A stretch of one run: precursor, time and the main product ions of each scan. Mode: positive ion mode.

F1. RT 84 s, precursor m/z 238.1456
238.1453	5
221.1194	22
203.1086	100
174.0774	11
159.0827	46
133.0867	4
133.0676	6
115.0572	45
89.0605	10
88.0765	5

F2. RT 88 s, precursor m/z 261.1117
261.1119	100
243.1026	8
229.1191	4
209.0469	3
197.0939	5
185.0937	4
173.0933	10
159.1139	4
141.0667	4
132.0240	3
116.8988	3
56.9288	3

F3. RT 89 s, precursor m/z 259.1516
259.1540	100
241.1032	3
198.1898	2
178.8452	2
138.1391	2
67.0083	2
66.0380	2
52.0025	2

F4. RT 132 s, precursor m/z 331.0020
176.9895	37
174.9939	14
98.9851	100

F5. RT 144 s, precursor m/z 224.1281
224.1285	100
173.2046	3
165.0562	13
89.0787	3

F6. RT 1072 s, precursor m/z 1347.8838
1068.6156	4
696.0749	6
687.4429	56
686.4397	100
685.4355	44
683.4896	4
623.2261	4
326.3372	4
201.7747	4

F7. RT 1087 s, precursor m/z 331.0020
280.7491	5
191.0397	5
176.9894	32
174.9938	19
119.8719	5
98.9850	100
98.0825	4
79.9665	5
57.0705	6
51.9817	4

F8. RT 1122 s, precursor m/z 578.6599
578.6603	100
477.7655	6
472.1270	6
347.2047	6
167.1968	6

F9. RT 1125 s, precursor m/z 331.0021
252.9992	5
176.9895	28
174.9924	20
131.9535	4
98.9850	100
85.1020	4
71.0862	5

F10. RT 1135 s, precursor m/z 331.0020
176.9896	28
174.9940	15
98.9851	100

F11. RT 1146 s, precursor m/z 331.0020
252.9998	5
176.9896	34
174.9924	18
98.9850	100

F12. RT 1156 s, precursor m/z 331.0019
251.2663	5
176.9894	30
174.9927	20
174.9860	5
139.8207	4
98.9850	100
58.0037	4

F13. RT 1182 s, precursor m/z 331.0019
238.2696	5
235.2351	4
176.9896	37
174.9937	17
116.9959	5
98.9850	100
93.0812	5
77.0126	4
65.9572	5
57.0501	5

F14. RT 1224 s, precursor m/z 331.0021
247.3111	4
203.1085	5
198.1255	5
176.9895	32
174.9938	14
135.0452	5
126.1014	5
103.9436	4
98.9850	100
78.9473	4

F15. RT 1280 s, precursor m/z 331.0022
259.0990	4
252.9998	5
176.9896	27
174.9935	10
163.9988	4
98.9851	100

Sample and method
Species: Komagataella phaffii
Instrument: Q Exactive HF
Method: reverse phase C18 (HSS T3), positive mode, Q Exactive HF
Extract: lipid extract
Project: Komagataella phaffii lipids RP 27min
MassIVE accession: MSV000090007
